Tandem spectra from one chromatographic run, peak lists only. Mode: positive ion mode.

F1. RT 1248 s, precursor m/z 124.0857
strong (>30%): 122.0963 124.0870
medium (5-30%): 83.0605
weak (<5%): 79.0542 106.0650

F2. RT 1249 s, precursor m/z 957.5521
strong (>30%): 957.5535
weak (<5%): 69.0337 85.0282 97.0287 655.3293

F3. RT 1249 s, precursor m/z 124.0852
strong (>30%): 122.0965 124.0870
medium (5-30%): 83.0600
weak (<5%): 106.0650

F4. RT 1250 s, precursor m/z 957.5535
strong (>30%): 957.5526
weak (<5%): 61.0287 67.0544 69.0338 73.0281 79.0539 81.0698 85.0280 91.0393 95.0858 97.0279 243.0841 405.1352 655.3279 656.3345

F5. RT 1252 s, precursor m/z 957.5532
strong (>30%): 957.5527
weak (<5%): 69.0330 73.0283 85.0283 91.0542 97.0284 655.3264

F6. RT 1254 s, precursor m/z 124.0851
strong (>30%): 122.0965 124.0872
medium (5-30%): 83.0600
weak (<5%): 106.0653

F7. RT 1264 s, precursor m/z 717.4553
strong (>30%): 717.4543
medium (5-30%): 489.2457
weak (<5%): 469.2784

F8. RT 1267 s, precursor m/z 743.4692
strong (>30%): 743.4702
medium (5-30%): 226.9519 265.9626 489.2450
weak (<5%): 90.9766

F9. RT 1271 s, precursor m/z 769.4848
strong (>30%): 226.9510 769.4847
medium (5-30%): 90.9763 294.9396 362.9279 430.9138
weak (<5%): 158.9646

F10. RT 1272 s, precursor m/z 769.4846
strong (>30%): 769.4847
medium (5-30%): 90.9765 226.9515 362.9267 430.9134
weak (<5%): 93.0697 294.9381 491.2595 519.2922

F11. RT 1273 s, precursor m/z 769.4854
strong (>30%): 769.4850
medium (5-30%): 90.9765 226.9517 362.9255
weak (<5%): 158.9635 294.9393 430.9123 491.2599

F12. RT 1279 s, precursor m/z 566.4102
strong (>30%): 226.9515
medium (5-30%): 90.9764 158.9644 362.9253

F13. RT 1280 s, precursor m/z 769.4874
strong (>30%): 226.9514 769.4849
medium (5-30%): 90.9766 158.9645 362.9261 430.9144
weak (<5%): 294.9389

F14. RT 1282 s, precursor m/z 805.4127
strong (>30%): 805.4140
medium (5-30%): 226.9522
weak (<5%): 329.0274

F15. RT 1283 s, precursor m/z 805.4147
strong (>30%): 805.4130
medium (5-30%): 226.9515 329.0276
weak (<5%): 90.9772 198.9649 270.9843 577.2035

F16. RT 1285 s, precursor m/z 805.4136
strong (>30%): 805.4131
weak (<5%): 270.9853 329.0274 555.2214 803.5875

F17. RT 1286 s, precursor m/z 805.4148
strong (>30%): 805.4137
medium (5-30%): 803.5936
weak (<5%): 329.0271 577.2040

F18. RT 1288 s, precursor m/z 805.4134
strong (>30%): 805.4133
medium (5-30%): 803.5933
weak (<5%): 329.0281 577.2056

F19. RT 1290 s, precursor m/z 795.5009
strong (>30%): 795.5014
medium (5-30%): 493.2771

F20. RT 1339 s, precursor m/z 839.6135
strong (>30%): 839.6153
medium (5-30%): 90.9767 226.9512 362.9269 430.9135 537.3915
weak (<5%): 611.4101

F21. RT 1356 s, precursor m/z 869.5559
strong (>30%): 487.2484 869.5566
medium (5-30%): 444.2299 445.2367 459.2169 459.2531 460.2235 461.2309 472.2242 473.2328 474.2389 488.2517 531.2383 532.2432 591.2592 592.2640 593.2739 594.2779

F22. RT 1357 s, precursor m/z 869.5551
strong (>30%): 487.2479 869.5561
medium (5-30%): 444.2300 445.2368 459.2164 459.2527 460.2238 461.2308 472.2260 473.2321 474.2391 488.2512 531.2381 532.2429 591.2590 592.2640 593.2739 594.2781

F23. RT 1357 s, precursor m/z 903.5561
strong (>30%): 503.2434 625.2651 885.5514 903.5626
medium (5-30%): 405.2067 420.2302 421.2372 451.2123 465.2274 466.2316 488.2192 493.2585 504.2468 523.2324 537.2487 538.2543 626.2684 886.5549

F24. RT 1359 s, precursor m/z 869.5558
strong (>30%): 487.2478 869.5560
medium (5-30%): 444.2299 445.2370 459.2163 459.2524 460.2233 461.2304 472.2239 473.2317 474.2380 488.2511 531.2377 532.2432 591.2587 592.2632 593.2739 594.2783

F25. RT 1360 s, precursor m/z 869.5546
strong (>30%): 487.2483 869.5559
medium (5-30%): 444.2292 445.2367 459.2164 459.2528 460.2229 461.2302 472.2241 473.2325 474.2384 488.2516 531.2375 532.2427 591.2593 592.2632 593.2742
weak (<5%): 489.2279

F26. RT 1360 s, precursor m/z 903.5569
strong (>30%): 465.2271 503.2433 625.2650 885.5511 903.5621
medium (5-30%): 420.2301 421.2373 451.2121 466.2324 488.2190 493.2587 504.2468 523.2332 537.2491 538.2543 565.2444 626.2682 886.5547

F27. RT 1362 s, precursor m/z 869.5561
strong (>30%): 487.2483 869.5554
medium (5-30%): 429.2065 444.2295 445.2366 446.2416 459.2167 459.2523 460.2221 472.2242 473.2316 474.2386 488.2517 531.2382 532.2429 591.2588 592.2629 593.2736

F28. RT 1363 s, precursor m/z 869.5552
strong (>30%): 487.2480 869.5552
medium (5-30%): 444.2303 445.2368 459.2168 459.2526 460.2232 472.2249 473.2323 474.2383 488.2513 531.2379 532.2430 591.2588 592.2627 593.2728
weak (<5%): 475.2450 489.2277

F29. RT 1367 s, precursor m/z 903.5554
strong (>30%): 465.2277 503.2431 625.2642 885.5510 903.5613
medium (5-30%): 405.2069 420.2298 421.2365 451.2118 488.2184 493.2590 504.2460 523.2328 537.2487 538.2542 565.2437 626.2678 886.5541

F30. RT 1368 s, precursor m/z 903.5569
strong (>30%): 465.2277 503.2434 625.2643 885.5507 903.5613
medium (5-30%): 420.2302 421.2369 451.2128 466.2314 478.2344 488.2184 493.2597 504.2469 523.2335 537.2487 538.2547 626.2678 886.5538

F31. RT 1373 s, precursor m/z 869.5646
strong (>30%): 487.2491 869.5567
medium (5-30%): 429.2066 444.2303 445.2372 458.2453 459.2176 459.2538 472.2253 473.2326 474.2393 488.2523 489.2275 531.2386 532.2441 591.2595 592.2634
weak (<5%): 460.2234

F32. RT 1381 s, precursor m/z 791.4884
strong (>30%): 723.5012 724.5043
medium (5-30%): 725.5061
weak (<5%): 789.6061

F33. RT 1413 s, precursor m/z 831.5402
strong (>30%): 831.5398
medium (5-30%): 226.9512 431.1853 433.2376 445.2014 446.2065 447.2174 459.2184 460.2248 461.2311 462.2389 505.2234 533.2535

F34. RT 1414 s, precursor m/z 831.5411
strong (>30%): 831.5401
medium (5-30%): 417.2066 431.1858 432.1910 433.2376 434.2427 445.2020 446.2079 447.2151 459.2162 460.2251 461.2316 505.2216
weak (<5%): 405.2033 431.2206 432.2289 433.1994 473.2341

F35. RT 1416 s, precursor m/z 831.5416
strong (>30%): 831.5421
medium (5-30%): 431.1876 431.2218 432.1917 433.2377 445.2021 446.2083 447.2180 459.2197 460.2257 461.2327 462.2374 505.2241
weak (<5%): 226.9523 417.2081 434.2424 473.2323 533.2554

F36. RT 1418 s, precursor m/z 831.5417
strong (>30%): 831.5413
medium (5-30%): 417.2065 431.1864 432.1913 432.2289 433.2377 434.2444 445.2014 446.2082 447.2165 459.2160 460.2251 461.2310 462.2353 505.2239 533.2538
weak (<5%): 445.2382 448.2226

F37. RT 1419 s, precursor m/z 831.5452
strong (>30%): 831.5411
medium (5-30%): 431.1857 432.1929 433.2391 434.2422 445.2021 446.2077 447.2160 459.2176 460.2257 461.2314 462.2353 505.2237 533.2546
weak (<5%): 418.2156 431.2222 473.2343 474.2386

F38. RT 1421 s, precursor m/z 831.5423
strong (>30%): 831.5428
medium (5-30%): 431.1878 432.1933 433.2390 434.2436 445.2031 445.2399 446.2087 447.2178 459.2186 460.2252 461.2333 462.2370 473.2347 505.2237
weak (<5%): 417.2078 533.2573 534.2592

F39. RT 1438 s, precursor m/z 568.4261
strong (>30%): 226.9516
medium (5-30%): 90.9765 158.9641 227.9552

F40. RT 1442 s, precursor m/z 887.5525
strong (>30%): 503.2430 609.2693 610.2726
medium (5-30%): 420.2292 421.2372 460.2245 461.1961 462.2028 475.2117 476.2183 477.2257 488.2190 489.2260 504.2463 521.2534 591.2589 592.2625 608.2614

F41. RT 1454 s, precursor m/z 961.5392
strong (>30%): 510.2013 539.2397 893.5534 894.5548
medium (5-30%): 511.2045 524.2165 525.2203 540.2429 561.2222 605.2122 615.2559 616.2598 619.2263 895.5593 915.5349 916.5402

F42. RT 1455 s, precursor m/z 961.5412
strong (>30%): 510.2019 539.2409 893.5534 894.5577 915.5356
medium (5-30%): 511.2045 524.2172 525.2214 540.2418 561.2203 605.2120 615.2570 616.2585 619.2291 895.5609 916.5398 917.5430
weak (<5%): 583.2285

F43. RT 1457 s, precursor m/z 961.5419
strong (>30%): 510.2029 539.2402 893.5536 894.5577
medium (5-30%): 511.2044 524.2170 525.2216 540.2445 561.2209 615.2556 616.2601 619.2271 895.5594 915.5368 916.5388 917.5390
weak (<5%): 509.1927 523.2080

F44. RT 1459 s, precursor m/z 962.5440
strong (>30%): 510.2020 539.2405 540.2435 893.5536 894.5563
medium (5-30%): 511.2038 524.2161 525.2209 541.2455 561.2219 605.2095 615.2564 616.2599 619.2284 895.5582 915.5343 916.5393 917.5388

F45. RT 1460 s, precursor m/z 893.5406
strong (>30%): 539.2410 540.2445 615.2565 893.5540
medium (5-30%): 510.2017 511.2046 524.2171 541.2468 616.2595
weak (<5%): 509.1940 523.2104 525.2206 538.2326 583.2313 614.2490

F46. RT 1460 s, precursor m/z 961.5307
strong (>30%): 510.2011 539.2397 540.2435 615.2568 893.5528 894.5558 915.5328
medium (5-30%): 511.2056 524.2158 525.2217 561.2219 616.2606 619.2282 895.5595 916.5391 917.5413
weak (<5%): 605.2115

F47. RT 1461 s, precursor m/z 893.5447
strong (>30%): 539.2405 540.2438 615.2563 893.5532
medium (5-30%): 510.2009 511.2041 524.2169 525.2200 541.2470 616.2602
weak (<5%): 495.1778 509.1927 523.2092 538.2323 583.2289 614.2498

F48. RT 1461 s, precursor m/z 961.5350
strong (>30%): 539.2404 893.5532 894.5574 915.5328
medium (5-30%): 510.2011 511.2043 524.2156 525.2209 540.2431 541.2481 561.2203 605.2143 615.2563 616.2604 619.2291 895.5593 916.5373 917.5411

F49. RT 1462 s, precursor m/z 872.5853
strong (>30%): 459.2170 460.2240 461.2309 533.2538 593.2741 872.5740
medium (5-30%): 431.1856 432.1910 433.2376 434.2427 445.2013 446.2076 447.2157 462.2352 505.2222 534.2570 592.2668 594.2775

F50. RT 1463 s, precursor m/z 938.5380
strong (>30%): 469.1861 470.1884 513.1755 525.2116 601.2283 602.2305 660.2416
medium (5-30%): 441.1904 442.1960 471.1860 514.1783 515.1741 526.2143 555.1867 603.2299 661.2448 879.5257 880.5284

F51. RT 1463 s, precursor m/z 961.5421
strong (>30%): 510.2005 539.2411 893.5538 894.5567
medium (5-30%): 511.2045 524.2175 525.2173 540.2433 541.2445 561.2223 605.2097 615.2558 616.2576 619.2264 623.2112 895.5571 915.5355 916.5364

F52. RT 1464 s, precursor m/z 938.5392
strong (>30%): 469.1875 470.1906 513.1771 525.2139 601.2295 602.2324 660.2432
medium (5-30%): 441.1930 442.1964 471.1875 514.1791 526.2159 555.1874 603.2307 628.2165 661.2442 879.5267 880.5291

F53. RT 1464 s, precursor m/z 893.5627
strong (>30%): 539.2410 540.2444 615.2569 893.5541
medium (5-30%): 510.2022 511.2050 524.2173 541.2474 616.2599
weak (<5%): 495.1786 509.1947 523.2103 525.2211 538.2333 583.2314 614.2489

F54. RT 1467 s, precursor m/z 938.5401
strong (>30%): 469.1870 470.1897 513.1764 525.2126 601.2288 602.2313
medium (5-30%): 441.1925 442.1963 471.1883 510.1895 514.1804 526.2156 555.1868 603.2303 628.2162 660.2416 879.5250 880.5284

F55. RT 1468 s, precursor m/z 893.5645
strong (>30%): 539.2410 540.2441 893.5534
medium (5-30%): 510.2016 511.2057 524.2172 525.2206 541.2473 615.2563 616.2598
weak (<5%): 495.1785 509.1942 523.2088 538.2327 583.2313 614.2488

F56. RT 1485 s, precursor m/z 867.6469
strong (>30%): 433.2375 445.2014 459.2166 460.2242 461.2321 505.2224 533.2531 593.2741
medium (5-30%): 417.2062 431.1859 431.2214 432.2286 446.2083 447.2167 473.2324 519.2372 592.2663 867.6439

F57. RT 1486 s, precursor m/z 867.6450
strong (>30%): 433.2382 445.2016 459.2170 460.2251 461.2326 505.2227 533.2540 593.2750
medium (5-30%): 431.1865 431.2222 446.2095 447.2172 473.2336 487.2481 519.2383 592.2665 594.2781 867.6440

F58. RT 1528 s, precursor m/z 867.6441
strong (>30%): 459.2175 460.2250 533.2543 593.2754
medium (5-30%): 431.1862 433.2379 445.2020 446.2094 447.2175 461.2327 473.2332 505.2227 592.2675 594.2781
weak (<5%): 417.2070 432.2299 434.2442 519.2388

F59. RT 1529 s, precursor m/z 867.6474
strong (>30%): 459.2173 460.2246 533.2536 593.2748
medium (5-30%): 431.1856 433.2379 445.2015 446.2088 447.2169 461.2328 473.2328 505.2227 592.2670 594.2776
weak (<5%): 417.2064 432.1931 432.2297 519.2388

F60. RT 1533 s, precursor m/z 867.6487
strong (>30%): 459.2178 460.2248 533.2543 593.2748
medium (5-30%): 431.1864 433.2383 445.2013 446.2091 447.2173 461.2328 473.2334 505.2231 592.2679 594.2776 867.6467
weak (<5%): 417.2070 432.1937 432.2304

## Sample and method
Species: Pseudo-nitzschia multistriata
Instrument: Bruker Daltonics maXis series
Run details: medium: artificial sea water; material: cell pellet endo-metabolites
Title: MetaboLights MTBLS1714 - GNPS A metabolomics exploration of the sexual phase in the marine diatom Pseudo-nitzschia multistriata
